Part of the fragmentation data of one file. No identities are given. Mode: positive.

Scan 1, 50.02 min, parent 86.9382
40.969 : 309
42.966 : 396
43.055 : 970
44.052 : 999
45.034 : 372
55.934 : 49
56.050 : 243
57.933 : 144
58.969 : 160
69.933 : 863
70.942 : 485
72.936 : 336

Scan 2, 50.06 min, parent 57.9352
42.034 : 105
43.043 : 215
55.935 : 26
56.049 : 36
57.935 : 999

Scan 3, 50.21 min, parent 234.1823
68.057 : 568
70.941 : 477
72.937 : 825
102.942 : 653
107.072 : 372
113.017 : 751
115.958 : 999
119.086 : 609
127.861 : 329
135.081 : 859
147.075 : 470
155.082 : 432
159.074 : 353
160.877 : 351
171.091 : 429
193.130 : 364
201.074 : 323
216.139 : 347

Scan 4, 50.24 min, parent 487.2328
99.053 : 134
100.113 : 67
133.100 : 70
142.937 : 73
148.001 : 82
183.059 : 66
185.070 : 56
199.019 : 265
253.193 : 111
262.189 : 68
281.040 : 59
311.161 : 94
311.197 : 638
317.058 : 78
347.911 : 77
398.879 : 67
417.983 : 62
487.228 : 999

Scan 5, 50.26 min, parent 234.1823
55.934 : 679
70.939 : 270
91.052 : 412
105.033 : 636
113.908 : 210
113.942 : 447
113.961 : 712
114.965 : 223
117.066 : 289
119.874 : 378
126.097 : 999
127.863 : 683
148.072 : 202
169.864 : 369
170.863 : 290
192.077 : 306
206.120 : 302
216.095 : 317

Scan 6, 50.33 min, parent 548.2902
89.004 : 243
95.088 : 231
135.119 : 326
162.051 : 318
163.055 : 308
212.152 : 252
257.094 : 708
295.113 : 316
337.214 : 331
341.114 : 230
355.138 : 243
355.224 : 832
372.254 : 843
373.233 : 264
392.166 : 250
423.981 : 270
491.099 : 295
548.289 : 999

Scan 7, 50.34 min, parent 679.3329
166.085 : 396
192.102 : 194
204.100 : 229
301.157 : 323
317.181 : 542
327.163 : 181
343.166 : 184
386.232 : 142
389.166 : 999
390.173 : 279
467.212 : 186
485.225 : 159
486.229 : 548
492.244 : 212
504.242 : 350
545.244 : 285
554.246 : 197
657.345 : 151

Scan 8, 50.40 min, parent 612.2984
97.065 : 145
100.113 : 323
214.090 : 218
229.137 : 101
333.127 : 132
336.244 : 137
353.160 : 126
357.059 : 141
436.268 : 740
452.164 : 121
466.194 : 122
486.196 : 104
544.267 : 128
567.130 : 117
581.239 : 376
582.239 : 94
594.185 : 132
612.291 : 999

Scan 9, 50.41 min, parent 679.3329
88.114 : 166
143.068 : 182
166.086 : 375
192.102 : 506
264.082 : 128
291.166 : 238
301.152 : 387
317.180 : 179
327.169 : 213
343.163 : 175
383.156 : 131
389.168 : 999
390.174 : 163
429.160 : 236
486.223 : 151
508.208 : 143
526.210 : 192
536.231 : 133

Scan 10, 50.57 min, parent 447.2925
76.039 : 96
87.023 : 62
142.937 : 143
181.085 : 66
191.067 : 44
201.100 : 70
215.137 : 75
237.017 : 40
237.186 : 53
264.128 : 37
300.900 : 35
305.168 : 62
309.112 : 42
338.821 : 46
371.128 : 112
415.271 : 55
429.278 : 47
447.291 : 999

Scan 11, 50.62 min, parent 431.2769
115.038 : 150
124.120 : 83
147.111 : 93
153.090 : 92
193.118 : 87
201.161 : 196
217.160 : 111
221.152 : 126
245.152 : 104
297.251 : 123
326.795 : 130
339.272 : 162
346.149 : 121
386.127 : 133
395.256 : 95
413.194 : 116
414.296 : 225
431.274 : 999

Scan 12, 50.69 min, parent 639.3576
73.026 : 56
85.027 : 58
110.072 : 51
113.069 : 38
131.082 : 48
156.985 : 36
185.052 : 42
313.147 : 41
323.098 : 68
331.148 : 40
339.134 : 42
462.320 : 102
463.327 : 235
578.228 : 71
597.844 : 38
621.229 : 232
622.225 : 69
639.354 : 999

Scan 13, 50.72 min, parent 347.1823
43.056 : 471
81.069 : 740
107.086 : 388
122.060 : 355
123.081 : 397
125.095 : 535
133.101 : 348
136.059 : 357
145.101 : 325
177.125 : 662
231.204 : 497
257.821 : 354
277.214 : 430
280.799 : 451
289.056 : 356
295.222 : 458
301.081 : 348
347.177 : 999

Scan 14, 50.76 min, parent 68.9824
41.039 : 999
42.033 : 390
54.035 : 347

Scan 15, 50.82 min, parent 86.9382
40.970 : 187
41.040 : 142
41.958 : 59
42.965 : 142
44.013 : 124
44.050 : 405
45.034 : 118
45.052 : 80
53.939 : 191
54.937 : 90
55.934 : 118
57.056 : 294
58.065 : 70
69.934 : 999
70.943 : 244

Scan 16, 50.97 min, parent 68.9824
41.038 : 999
53.040 : 535

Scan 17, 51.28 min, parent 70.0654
42.033 : 185
43.055 : 257
44.050 : 62
55.041 : 57
68.050 : 235
70.066 : 999

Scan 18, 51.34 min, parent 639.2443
100.074 : 104
120.078 : 111
206.993 : 68
295.108 : 71
321.121 : 101
323.095 : 217
335.098 : 174
431.141 : 146
453.680 : 76
463.298 : 123
473.298 : 83
578.227 : 68
582.067 : 72
589.488 : 137
614.737 : 101
621.229 : 999
622.215 : 114
639.241 : 232

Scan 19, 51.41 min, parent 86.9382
41.040 : 84
42.042 : 41
42.966 : 112
43.017 : 46
43.054 : 74
44.051 : 127
53.939 : 261
55.934 : 55
56.940 : 39
57.935 : 37
58.061 : 218
58.939 : 83
69.934 : 533
70.942 : 999

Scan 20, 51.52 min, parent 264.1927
67.054 : 226
81.032 : 516
95.086 : 438
113.887 : 371
119.086 : 275
120.079 : 335
129.878 : 181
148.928 : 310
151.038 : 346
157.874 : 999
172.861 : 260
173.025 : 290
173.868 : 300
192.172 : 460
201.865 : 503
203.943 : 332
204.141 : 493
223.056 : 284

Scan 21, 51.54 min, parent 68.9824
40.019 : 276
41.039 : 999
42.034 : 465

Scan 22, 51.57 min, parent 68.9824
41.039 : 999
41.063 : 33
42.034 : 307

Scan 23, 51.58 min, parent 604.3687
60.082 : 60
85.028 : 163
122.025 : 60
123.081 : 49
152.075 : 108
159.083 : 53
316.966 : 72
325.092 : 56
336.180 : 51
428.333 : 434
429.249 : 79
465.704 : 51
510.191 : 57
526.218 : 79
531.103 : 80
550.280 : 66
578.918 : 62
604.370 : 999

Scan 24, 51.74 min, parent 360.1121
74.096 : 84
75.100 : 36
147.009 : 45
162.051 : 31
167.036 : 289
191.002 : 335
195.137 : 34
203.104 : 33
275.094 : 87
319.083 : 999
320.087 : 88

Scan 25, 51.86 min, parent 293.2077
43.018 : 941
57.070 : 729
79.054 : 634
81.071 : 979
83.048 : 641
97.065 : 777
120.973 : 664
121.098 : 856
129.071 : 930
131.085 : 633
147.115 : 975
151.106 : 718
159.107 : 999
163.075 : 869
203.089 : 768
243.100 : 654
245.064 : 923
247.165 : 705

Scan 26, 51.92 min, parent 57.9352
41.038 : 12
42.034 : 102
43.042 : 117
55.934 : 18
57.935 : 999

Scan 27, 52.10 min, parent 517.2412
45.032 : 58
58.959 : 88
102.089 : 40
110.063 : 40
159.115 : 124
179.066 : 64
181.004 : 50
199.018 : 176
217.029 : 146
283.194 : 54
310.804 : 57
341.137 : 43
341.201 : 234
341.282 : 45
355.194 : 44
443.296 : 40
455.010 : 42
517.234 : 999

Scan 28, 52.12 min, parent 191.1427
41.036 : 473
79.053 : 220
81.068 : 384
82.950 : 719
91.052 : 492
93.067 : 999
95.082 : 376
96.936 : 227
97.060 : 158
109.060 : 134
121.061 : 311
122.986 : 232
129.861 : 187
134.068 : 293
135.077 : 324
145.098 : 280
149.126 : 172
150.910 : 217

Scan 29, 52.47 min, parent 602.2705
182.082 : 31
191.167 : 52
284.108 : 39
285.124 : 131
286.121 : 105
299.136 : 999
300.141 : 920
301.113 : 35
301.152 : 52
302.151 : 54
303.131 : 214
304.134 : 263
373.265 : 38
405.080 : 34
407.053 : 38
426.245 : 32
602.268 : 61

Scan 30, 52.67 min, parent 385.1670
60.081 : 284
69.069 : 86
71.084 : 72
83.086 : 120
85.029 : 999
95.084 : 80
109.102 : 132
135.044 : 61
157.046 : 72
165.166 : 110
183.171 : 153
189.162 : 60
237.055 : 195
253.053 : 91
255.062 : 143
257.047 : 196
349.145 : 146
385.167 : 840

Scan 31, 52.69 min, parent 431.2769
55.055 : 63
67.053 : 73
74.098 : 72
76.037 : 81
85.064 : 67
100.111 : 229
101.117 : 134
139.035 : 70
162.019 : 94
170.914 : 88
197.076 : 80
255.210 : 63
326.223 : 86
339.264 : 151
372.186 : 66
413.156 : 67
426.972 : 65
431.272 : 999

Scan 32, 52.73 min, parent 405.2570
74.006 : 72
83.086 : 106
123.081 : 99
131.046 : 61
171.082 : 81
181.048 : 72
189.165 : 66
205.083 : 56
217.014 : 54
249.035 : 97
267.170 : 60
280.820 : 98
303.149 : 56
361.161 : 68
375.244 : 210
387.176 : 99
397.158 : 100
405.260 : 999

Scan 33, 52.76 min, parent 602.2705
133.100 : 101
159.116 : 182
203.107 : 93
243.112 : 123
246.922 : 82
285.122 : 95
299.138 : 987
300.140 : 999
301.147 : 210
302.150 : 129
303.129 : 462
304.135 : 431
317.088 : 88
355.260 : 266
373.274 : 341
408.214 : 112
426.226 : 114
532.126 : 96

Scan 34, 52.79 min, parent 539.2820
44.049 : 56
100.112 : 44
123.073 : 46
247.128 : 36
283.053 : 73
290.145 : 47
344.154 : 57
345.236 : 39
361.225 : 42
363.247 : 999
364.252 : 156
364.278 : 54
392.207 : 38
462.316 : 36
463.192 : 43
480.731 : 37
495.675 : 51
539.279 : 501

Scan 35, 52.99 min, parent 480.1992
46.065 : 434
130.084 : 258
131.009 : 175
164.921 : 186
207.091 : 513
235.097 : 879
269.223 : 205
291.147 : 228
297.965 : 190
306.167 : 479
352.177 : 199
357.146 : 191
423.178 : 579
424.187 : 312
437.174 : 211
452.193 : 999
453.200 : 201
480.196 : 505

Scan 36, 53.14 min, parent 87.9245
41.039 : 216
43.055 : 415
44.050 : 111
46.066 : 999
46.988 : 164
55.935 : 321
55.958 : 141
60.081 : 44
72.936 : 40

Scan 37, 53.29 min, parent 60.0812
43.019 : 68
44.050 : 999
45.057 : 85
60.080 : 208

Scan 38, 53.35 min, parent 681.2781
109.101 : 39
257.056 : 49
263.117 : 40
282.114 : 43
291.098 : 43
291.164 : 56
293.185 : 40
297.099 : 53
299.138 : 999
300.138 : 172
411.150 : 89
428.148 : 38
429.164 : 931
487.262 : 49
505.319 : 57
631.241 : 81
634.996 : 58
646.377 : 71

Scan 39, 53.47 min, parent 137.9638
55.935 : 240
66.043 : 304
69.937 : 140
77.945 : 198
81.071 : 106
81.938 : 999
82.004 : 35
94.072 : 268
95.083 : 215
96.088 : 150
110.007 : 85
110.057 : 44

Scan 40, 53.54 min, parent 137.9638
51.939 : 143
56.059 : 173
65.037 : 210
72.938 : 234
77.036 : 63
79.055 : 180
80.050 : 453
81.938 : 999
83.062 : 59
90.984 : 341
93.032 : 93
94.064 : 149
95.047 : 253

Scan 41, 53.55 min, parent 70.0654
43.055 : 234
55.041 : 216
55.063 : 12
70.065 : 999

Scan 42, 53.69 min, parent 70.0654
42.034 : 260
43.054 : 160
53.039 : 401
53.936 : 98
68.050 : 336
70.066 : 999

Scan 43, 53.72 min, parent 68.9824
41.039 : 999
41.261 : 42
42.034 : 276
55.935 : 654
55.965 : 32
56.027 : 52

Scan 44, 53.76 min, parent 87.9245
41.039 : 294
43.020 : 131
43.055 : 169
43.984 : 42
44.050 : 106
45.034 : 30
45.980 : 109
46.066 : 999
46.988 : 343
55.935 : 105
55.957 : 72
58.055 : 35
59.931 : 83
60.081 : 75
70.943 : 67
71.927 : 82
72.939 : 85

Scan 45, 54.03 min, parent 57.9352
42.034 : 228
43.043 : 60
44.050 : 33
57.935 : 999

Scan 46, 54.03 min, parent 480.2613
126.022 : 150
150.135 : 61
180.109 : 54
194.080 : 59
199.022 : 77
209.130 : 68
213.161 : 72
217.031 : 236
227.140 : 103
241.194 : 70
286.181 : 61
303.193 : 406
304.195 : 999
305.200 : 142
337.250 : 268
400.214 : 57
406.737 : 63
462.265 : 293

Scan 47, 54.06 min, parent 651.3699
72.078 : 61
89.057 : 38
147.079 : 96
193.095 : 45
293.108 : 39
301.118 : 54
317.135 : 40
349.179 : 64
475.338 : 662
476.278 : 51
476.334 : 140
490.178 : 52
526.228 : 60
526.280 : 77
605.014 : 57
619.203 : 81
620.218 : 53
651.365 : 999

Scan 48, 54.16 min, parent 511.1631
46.065 : 82
97.100 : 80
111.079 : 69
133.084 : 63
185.131 : 62
189.025 : 68
213.034 : 73
249.059 : 79
255.208 : 84
301.212 : 90
314.088 : 65
316.104 : 64
317.118 : 999
335.219 : 253
335.252 : 91
383.090 : 112
494.248 : 80
497.774 : 64

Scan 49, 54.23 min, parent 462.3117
70.064 : 550
95.047 : 320
95.088 : 343
120.077 : 318
123.115 : 413
126.020 : 999
132.102 : 506
162.132 : 442
209.127 : 537
238.137 : 555
295.201 : 492
319.241 : 375
333.016 : 678
337.251 : 469
344.167 : 335
365.800 : 383
403.053 : 470
429.087 : 381

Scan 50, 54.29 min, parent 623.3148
110.102 : 39
136.071 : 31
257.088 : 37
305.171 : 41
325.114 : 82
393.209 : 39
447.171 : 31
447.281 : 999
448.286 : 66
458.039 : 47
506.921 : 37
522.266 : 52
526.220 : 41
577.143 : 37
623.312 : 306

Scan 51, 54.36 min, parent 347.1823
57.069 : 66
81.069 : 140
85.028 : 146
86.031 : 162
87.032 : 189
95.085 : 213
107.085 : 50
171.888 : 57
206.094 : 91
225.143 : 53
225.161 : 62
227.105 : 55
247.092 : 999
259.164 : 52
287.201 : 52
290.801 : 51
329.203 : 49
347.181 : 216

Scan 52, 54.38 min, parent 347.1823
60.079 : 94
83.050 : 97
86.031 : 91
87.032 : 159
95.083 : 86
147.118 : 70
159.012 : 72
187.107 : 64
229.123 : 91
241.090 : 85
247.093 : 999
248.092 : 100
253.191 : 59
281.857 : 72
295.222 : 71
329.150 : 61
329.172 : 110
329.200 : 76

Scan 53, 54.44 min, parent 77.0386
46.985 : 828
51.022 : 999
55.934 : 286
74.016 : 834
74.053 : 50

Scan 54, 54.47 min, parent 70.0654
41.038 : 34
43.040 : 70
68.050 : 123
70.066 : 999

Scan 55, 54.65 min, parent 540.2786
111.079 : 80
141.088 : 46
165.090 : 78
184.071 : 222
198.130 : 71
208.094 : 84
234.096 : 62
302.227 : 47
343.059 : 47
346.231 : 362
346.268 : 55
364.248 : 999
365.263 : 90
372.263 : 60
378.759 : 49
476.177 : 50
508.201 : 58
540.276 : 448

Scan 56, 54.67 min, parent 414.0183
76.039 : 59
85.064 : 34
113.961 : 41
138.994 : 52
172.097 : 34
286.954 : 64
288.969 : 852
289.971 : 96
306.226 : 31
326.982 : 81
327.953 : 52
327.975 : 31
329.001 : 245
333.199 : 31
344.996 : 79
367.985 : 180
372.992 : 999
373.992 : 79

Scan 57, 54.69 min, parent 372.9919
138.994 : 107
286.956 : 53
288.970 : 999
289.972 : 70
326.986 : 47
328.999 : 73
341.040 : 86
372.991 : 104

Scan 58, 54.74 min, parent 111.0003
41.055 : 436
42.058 : 114
43.034 : 361
51.040 : 684
55.072 : 639
56.953 : 90
61.002 : 109
64.990 : 105
67.073 : 486
69.001 : 106
69.091 : 91
69.953 : 47
74.035 : 999
75.041 : 933
82.071 : 100
85.004 : 142
94.057 : 93

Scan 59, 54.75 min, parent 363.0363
63.000 : 112
100.131 : 56
105.091 : 39
121.124 : 39
131.029 : 160
132.034 : 93
139.016 : 323
202.048 : 45
241.171 : 41
251.049 : 36
259.026 : 41
277.022 : 999
278.024 : 57
281.176 : 48
287.214 : 46
307.131 : 39
309.207 : 36
317.225 : 36

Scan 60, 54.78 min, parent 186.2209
41.040 : 146
57.071 : 370
72.081 : 41
74.097 : 281
84.960 : 22
128.144 : 26
130.160 : 559
156.895 : 29
178.025 : 28
186.221 : 999

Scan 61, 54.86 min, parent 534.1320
104.105 : 22
126.022 : 23
199.021 : 58
321.104 : 32
323.046 : 89
329.142 : 23
339.045 : 40
341.055 : 193
353.056 : 412
354.056 : 47
358.205 : 59
359.214 : 26
434.826 : 22
436.266 : 69
463.263 : 24
474.111 : 57
502.182 : 52
534.129 : 999

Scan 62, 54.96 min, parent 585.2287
104.107 : 209
221.000 : 108
239.011 : 513
299.128 : 74
311.197 : 101
328.180 : 74
329.209 : 75
347.222 : 274
391.186 : 201
409.193 : 987
410.195 : 149
469.221 : 89
487.228 : 238
488.230 : 115
507.345 : 70
525.138 : 72
544.930 : 69
585.228 : 999

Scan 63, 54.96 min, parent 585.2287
46.065 : 111
104.105 : 94
221.003 : 87
239.012 : 323
329.202 : 79
347.219 : 205
381.101 : 75
391.183 : 108
409.194 : 695
410.195 : 99
467.199 : 84
469.220 : 133
486.223 : 85
487.239 : 148
488.221 : 115
498.296 : 72
567.213 : 95
585.227 : 999

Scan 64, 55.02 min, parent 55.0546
53.940 : 999
54.937 : 689
54.945 : 397
54.976 : 12
55.020 : 153

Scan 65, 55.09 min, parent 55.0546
53.939 : 419
54.939 : 999
55.007 : 76

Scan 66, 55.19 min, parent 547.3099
110.071 : 83
146.982 : 80
194.078 : 67
206.055 : 999
207.058 : 75
238.111 : 66
251.097 : 101
262.127 : 66
264.265 : 79
364.241 : 355
371.213 : 68
414.298 : 523
415.297 : 127
431.226 : 77
432.309 : 124
488.234 : 246
529.242 : 69
547.312 : 413

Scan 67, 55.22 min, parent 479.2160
166.088 : 107
184.074 : 57
211.881 : 61
217.028 : 83
223.145 : 66
239.117 : 78
242.938 : 83
251.101 : 941
252.104 : 102
287.139 : 178
297.122 : 84
298.127 : 125
299.138 : 245
303.192 : 999
304.191 : 133
325.045 : 88
451.203 : 246
461.185 : 247

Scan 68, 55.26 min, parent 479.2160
166.937 : 63
199.016 : 71
201.861 : 58
209.111 : 83
243.105 : 59
251.100 : 797
286.123 : 68
287.138 : 159
299.138 : 206
303.190 : 999
329.225 : 64
370.991 : 64
389.046 : 73
435.033 : 54
437.214 : 54
451.205 : 203
461.186 : 233
462.242 : 61

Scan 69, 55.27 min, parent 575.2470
104.106 : 76
184.072 : 37
191.071 : 35
263.094 : 999
264.064 : 35
264.098 : 90
291.115 : 35
307.086 : 360
308.088 : 41
381.199 : 120
399.213 : 719
400.217 : 91
454.291 : 37
455.292 : 46
487.236 : 241
531.227 : 176
557.201 : 42
558.312 : 47

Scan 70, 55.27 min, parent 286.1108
40.971 : 46
54.987 : 173
56.964 : 49
79.053 : 35
121.102 : 42
135.043 : 89
154.010 : 39
157.034 : 193
162.877 : 40
164.873 : 76
166.884 : 56
185.063 : 75
197.064 : 149
199.078 : 364
201.054 : 95
201.095 : 999
209.114 : 43
245.083 : 157

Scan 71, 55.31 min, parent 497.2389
104.107 : 120
184.073 : 89
193.118 : 87
216.055 : 86
261.062 : 82
262.064 : 575
393.229 : 70
414.993 : 54
422.192 : 71
428.918 : 56
435.233 : 123
437.216 : 999
438.217 : 102
451.214 : 144
453.245 : 75
479.223 : 91
480.310 : 60
497.245 : 119

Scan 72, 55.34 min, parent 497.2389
57.069 : 49
104.105 : 56
123.042 : 41
169.097 : 40
262.063 : 161
270.130 : 52
344.167 : 44
381.185 : 48
393.227 : 144
422.185 : 50
435.229 : 66
435.269 : 46
437.216 : 999
438.217 : 248
451.212 : 50
453.246 : 59
479.221 : 89
497.232 : 101

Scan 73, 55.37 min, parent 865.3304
329.063 : 63
509.216 : 134
553.205 : 153
554.209 : 33
597.194 : 999
598.200 : 163
773.421 : 34

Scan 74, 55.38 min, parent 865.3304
509.220 : 106
553.203 : 139
597.194 : 999
598.201 : 108

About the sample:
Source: Homo sapiens
MS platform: 6545 Q-TOF LC/MS
Study: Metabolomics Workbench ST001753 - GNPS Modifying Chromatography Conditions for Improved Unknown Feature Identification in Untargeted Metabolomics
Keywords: GNPS
